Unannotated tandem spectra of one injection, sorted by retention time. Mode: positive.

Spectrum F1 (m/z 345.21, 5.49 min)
105.034  999
106.037  629
107.039  173
163.075  803
164.079  847
165.081  584
201.127  81
243.138  117
261.148  107
327.195  155

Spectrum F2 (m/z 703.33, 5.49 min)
105.034  269
106.037  46
163.075  999
164.079  333

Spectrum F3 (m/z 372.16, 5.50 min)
105.034  999
106.037  120
109.101  50
163.075  400
164.078  50
201.127  281
271.132  61
286.008  56
295.168  106
313.179  436

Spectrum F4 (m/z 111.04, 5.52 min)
111.044  308
111.081  999
111.092  310

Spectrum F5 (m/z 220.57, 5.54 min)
105.034  999
163.075  194
179.001  73
197.012  320
215.022  133

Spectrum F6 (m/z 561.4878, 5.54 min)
109.101  356
293.247  239
307.263  345
321.278  269
419.388  240
433.403  257
449.361  223
525.466  273
543.476  444
561.487  999

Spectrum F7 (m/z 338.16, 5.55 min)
105.034  999
163.075  489
197.012  296
243.090  49
255.090  138
269.104  48
281.106  173
295.085  103
320.197  333
333.173  268

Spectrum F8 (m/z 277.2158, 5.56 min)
105.070  419
107.086  597
109.101  430
119.086  331
133.101  576
147.117  444
151.112  999
161.132  332
165.127  353
277.216  825

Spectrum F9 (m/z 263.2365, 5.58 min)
109.101  540
121.101  273
123.117  282
133.101  297
135.117  260
147.117  250
149.132  245
161.132  275
245.226  959
263.237  999

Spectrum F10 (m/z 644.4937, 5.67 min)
111.117  86
117.091  120
131.070  50
133.086  999
177.112  207

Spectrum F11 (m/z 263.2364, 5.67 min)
109.101  588
121.101  311
123.117  331
133.101  351
147.117  276
149.132  231
161.132  283
175.148  237
245.226  883
263.236  999

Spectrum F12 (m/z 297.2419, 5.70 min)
107.086  181
109.101  999
121.101  292
123.117  473
125.096  157
135.117  233
147.117  168
169.122  846
279.231  448
297.241  266

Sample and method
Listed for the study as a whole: Homo sapiens, Felis catus
Acquired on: qExactive
Preparation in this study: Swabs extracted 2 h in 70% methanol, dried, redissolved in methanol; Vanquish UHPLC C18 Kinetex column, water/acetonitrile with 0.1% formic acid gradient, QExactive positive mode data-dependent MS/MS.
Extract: 70% methanol swab extract
Method: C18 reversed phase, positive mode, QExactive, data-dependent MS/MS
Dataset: Fermentation Festival Samples GNPS
Keywords: Fermentation
MassIVE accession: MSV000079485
